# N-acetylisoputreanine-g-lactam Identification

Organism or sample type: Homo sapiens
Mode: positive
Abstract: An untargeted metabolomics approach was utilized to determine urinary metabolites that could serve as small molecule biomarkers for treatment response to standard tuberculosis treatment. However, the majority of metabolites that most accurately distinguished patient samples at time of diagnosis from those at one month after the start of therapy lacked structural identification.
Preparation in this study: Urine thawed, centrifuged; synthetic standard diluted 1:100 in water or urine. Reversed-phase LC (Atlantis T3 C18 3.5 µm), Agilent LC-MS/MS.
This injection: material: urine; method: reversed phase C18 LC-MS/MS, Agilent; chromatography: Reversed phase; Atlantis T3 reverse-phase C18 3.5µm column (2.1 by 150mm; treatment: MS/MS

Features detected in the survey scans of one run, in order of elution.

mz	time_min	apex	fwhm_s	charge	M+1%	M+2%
119.088	29.00	1.5e3	9	-	-	-
126.055	29.01	1.4e3	8	-	-	-
87.089	29.02	2.2e3	15	-	-	-
232.989	29.02	1.8e3	7	-	-	-
172.042	29.02	1.3e3	7	-	-	-
98.993	29.03	1.9e3	5	-	-	-
98.096	29.03	1.4e3	79	-	-	-
100.479	29.04	2.4e3	7	-	-	-
123.062	29.04	2.0e3	12	-	-	-
218.978	29.05	2.4e3	15	-	-	-
181.072	29.05	2.1e3	5	-	-	-
299.019	29.05	1.8e3	13	-	-	-
168.965	29.05	1.8e3	5	-	-	-
84.027	29.06	2.9e3	58	-	-	-
138.059	29.06	2.0e3	37	-	-	-
113.050	29.06	1.8e3	5	-	-	-
123.016	29.09	2.3e3	72	-	-	-
101.237	29.09	1.6e3	7	-	-	-
80.014	29.10	2.6e3	187	-	-	-
129.058	29.10	1.6e3	13	-	-	-
102.051	29.11	3.0e3	107	-	-	-
169.990	29.11	1.4e3	15	-	-	-
126.054	29.11	1.4e3	11	-	-	-
197.118	29.11	1.4e3	5	-	-	-
130.093	29.12	2.2e3	5	-	-	-
183.147	29.12	2.2e3	56	-	-	-
202.050	29.12	2.0e3	34	-	-	-
153.072	29.12	1.7e3	8	-	-	-
142.114	29.12	1.4e3	6	-	-	-
207.116	29.13	2.6e3	6	-	-	-
163.130	29.13	2.1e3	19	-	-	-
102.053	29.14	2.4e3	6	-	-	-
146.082	29.14	2.1e3	9	-	-	-
168.963	29.14	1.8e3	3	-	-	-
261.028	29.14	1.4e3	9	-	-	-
125.042	29.15	2.7e3	23	-	-	-
61.224	29.15	2.5e3	5	-	-	-
87.092	29.15	2.0e3	3	-	-	-
182.989	29.15	1.9e3	40	-	-	-
101.234	29.16	1.6e3	13	-	-	-
222.004	29.16	1.3e3	7	-	-	-
123.069	29.17	2.2e3	9	-	-	-
61.279	29.17	1.9e3	18	-	-	-
100.935	29.17	1.7e3	5	-	-	-
379.031	29.17	1.7e3	6	-	-	-
119.086	29.17	1.5e3	11	-	-	-
118.017	29.19	2.6e3	122	-	-	-
219.998	29.19	1.8e3	10	-	-	-
172.046	29.19	1.4e3	13	-	-	-
87.089	29.20	2.4e3	19	-	-	-
173.081	29.20	1.7e3	11	-	-	-
98.061	29.20	1.3e3	106	-	-	-
130.097	29.22	2.3e3	4	-	-	-
140.063	29.22	1.5e3	8	-	-	-
207.111	29.23	2.7e3	4	-	-	-
103.079	29.23	1.3e3	11	-	-	-
125.047	29.24	2.5e3	6	-	-	-
61.264	29.24	2.0e3	4	-	-	-
87.092	29.25	2.1e3	9	-	-	-
221.999	29.25	1.4e3	15	-	-	-
111.055	29.25	1.4e3	11	-	-	-
195.000	29.26	2.9e3	44	-	-	-
61.228	29.27	2.4e3	10	-	-	-
195.125	29.27	2.3e3	6	-	-	-
168.068	29.27	2.3e3	16	-	-	-
239.151	29.27	1.8e3	21	-	-	-
151.102	29.27	1.6e3	5	-	-	-
137.070	29.27	1.4e3	5	-	-	-
215.998	29.27	1.3e3	37	-	-	-
105.036	29.29	2.4e3	10	-	-	-
373.010	29.29	1.6e3	21	-	-	-
150.938	29.29	1.5e3	10	-	-	-
151.098	29.30	1.4e3	8	-	-	-
168.961	29.32	1.9e3	15	-	-	-
89.065	29.32	1.9e3	36	-	-	-
261.031	29.32	1.4e3	13	-	-	-
98.995	29.33	2.1e3	28	-	-	-
131.987	29.34	1.8e3	5	-	-	-
113.052	29.34	1.7e3	9	-	-	-
232.993	29.34	1.5e3	23	-	-	-
284.236	29.34	1.3e3	8	-	-	-
202.054	29.35	1.9e3	8	-	-	-
230.995	29.35	1.9e3	20	-	-	-
379.030	29.36	1.9e3	4	-	-	-
129.058	29.37	1.8e3	4	-	-	-
150.068	29.37	1.3e3	15	-	-	-
145.045	29.39	2.9e3	5	-	-	-
89.062	29.39	1.7e3	13	-	-	-
258.964	29.39	1.6e3	17	-	-	-
162.969	29.40	1.9e3	58	-	-	-
100.937	29.40	1.9e3	13	-	-	-
140.060	29.40	1.6e3	9	-	-	-
132.963	29.40	1.3e3	10	-	-	-
166.093	29.40	1.3e3	15	-	-	-
195.123	29.41	3.0e3	53	-	-	-
181.073	29.41	2.3e3	21	-	-	-
123.066	29.41	2.1e3	15	-	-	-
211.106	29.41	1.5e3	3	-	-	-
218.987	29.42	2.0e3	7	-	-	-
61.225	29.43	2.4e3	6	-	-	-
292.267	29.43	2.3e3	11	1	28	-
299.022	29.43	1.5e3	17	-	-	-
222.002	29.43	1.3e3	6	-	-	-
138.060	29.45	1.7e3	7	-	-	-
219.999	29.45	1.4e3	5	-	-	-
379.025	29.46	2.1e3	6	-	-	-
171.114	29.46	1.7e3	5	-	-	-
143.111	29.46	1.5e3	5	-	-	-
173.986	29.46	1.4e3	7	-	-	-
100.516	29.47	2.1e3	5	-	-	-
207.114	29.48	2.9e3	51	-	-	-
125.042	29.48	2.7e3	15	-	-	-
105.038	29.48	2.2e3	11	-	-	-
202.050	29.48	1.9e3	31	-	-	-
129.060	29.48	1.5e3	5	-	-	-
127.041	29.48	1.4e3	10	-	-	-
146.085	29.52	2.8e3	17	-	-	-
160.097	29.52	2.0e3	25	-	-	-
150.938	29.52	1.6e3	43	-	-	-
101.004	29.52	1.5e3	6	-	-	-
222.996	29.53	2.7e3	17	-	-	-
87.092	29.53	2.1e3	13	-	-	-
173.087	29.53	1.5e3	9	-	-	-
154.065	29.53	1.5e3	3	-	-	-
158.973	29.54	2.2e3	57	-	-	-
105.035	29.55	2.5e3	8	-	-	-
61.263	29.55	2.0e3	12	-	-	-
182.086	29.55	1.3e3	5	-	-	-
159.015	29.57	1.5e3	14	-	-	-
172.043	29.57	1.5e3	32	-	-	-
101.234	29.58	1.7e3	5	-	-	-
158.087	29.58	1.5e3	15	-	-	-
126.055	29.58	1.4e3	14	-	-	-
168.067	29.60	2.1e3	17	-	-	-
130.118	29.60	1.6e3	7	-	-	-
299.026	29.60	1.6e3	15	-	-	-
98.994	29.61	2.3e3	19	-	-	-
100.569	29.61	2.1e3	6	-	-	-
221.999	29.61	1.7e3	7	-	-	-
379.028	29.62	2.2e3	13	-	-	-
258.963	29.62	1.6e3	17	-	-	-
103.075	29.63	1.4e3	7	-	-	-
101.060	29.64	2.6e3	17	-	-	-
123.065	29.64	2.2e3	10	-	-	-
230.995	29.64	1.9e3	29	-	-	-
182.988	29.64	1.8e3	36	-	-	-
61.325	29.64	1.5e3	12	-	-	-
120.947	29.65	1.5e3	11	-	-	-
100.713	29.65	1.5e3	8	-	-	-
255.031	29.67	2.3e3	17	-	-	-
138.059	29.68	2.0e3	28	-	-	-
105.039	29.70	2.5e3	15	-	-	-
218.980	29.71	2.0e3	5	-	-	-
379.030	29.71	1.7e3	3	-	-	-
232.989	29.71	1.4e3	11	-	-	-
61.227	29.72	2.5e3	15	-	-	-
87.094	29.73	2.7e3	13	-	-	-
239.150	29.73	2.3e3	18	-	-	-
162.967	29.73	1.8e3	13	-	-	-
101.236	29.73	1.7e3	13	-	-	-
168.962	29.74	1.7e3	11	-	-	-
416.322	29.74	1.7e3	35	-	-	-
162.971	29.74	1.7e3	7	-	-	-
160.142	29.75	1.9e3	10	-	-	-
255.035	29.76	2.3e3	6	-	-	-
168.070	29.76	1.9e3	7	-	-	-
153.073	29.76	1.8e3	10	-	-	-
215.997	29.76	1.3e3	13	-	-	-
125.042	29.77	2.5e3	18	-	-	-
217.191	29.77	1.7e3	25	-	-	-
89.066	29.79	1.6e3	19	-	-	-
224.990	29.79	1.3e3	6	-	-	-
173.988	29.81	1.4e3	7	-	-	-
151.102	29.81	1.3e3	21	-	-	-
129.103	29.82	2.3e3	9	-	-	-
163.128	29.83	1.7e3	10	-	-	-
159.015	29.83	1.3e3	13	-	-	-
171.104	29.83	1.3e3	5	-	-	-
132.966	29.84	1.4e3	14	-	-	-
222.001	29.84	1.3e3	7	-	-	-
61.299	29.85	1.7e3	5	-	-	-
160.097	29.87	2.0e3	19	-	-	-
153.071	29.87	1.5e3	3	-	-	-
201.013	29.87	1.4e3	8	-	-	-
116.976	29.87	1.3e3	8	-	-	-
179.006	29.88	1.3e3	4	-	-	-
113.053	29.89	2.1e3	31	-	-	-
119.087	29.89	1.7e3	23	-	-	-
101.062	29.91	2.9e3	29	-	-	-
232.988	29.92	1.8e3	10	-	-	-
261.028	29.92	1.7e3	9	-	-	-
141.088	29.92	1.4e3	7	-	-	-
163.133	29.93	1.7e3	5	-	-	-
154.063	29.93	1.5e3	7	-	-	-
61.353	29.93	1.4e3	9	-	-	-
232.992	29.94	1.3e3	9	-	-	-
87.091	29.95	2.3e3	36	-	-	-
202.053	29.95	2.0e3	7	-	-	-
160.144	29.96	2.1e3	7	-	-	-
299.021	29.96	1.5e3	5	-	-	-
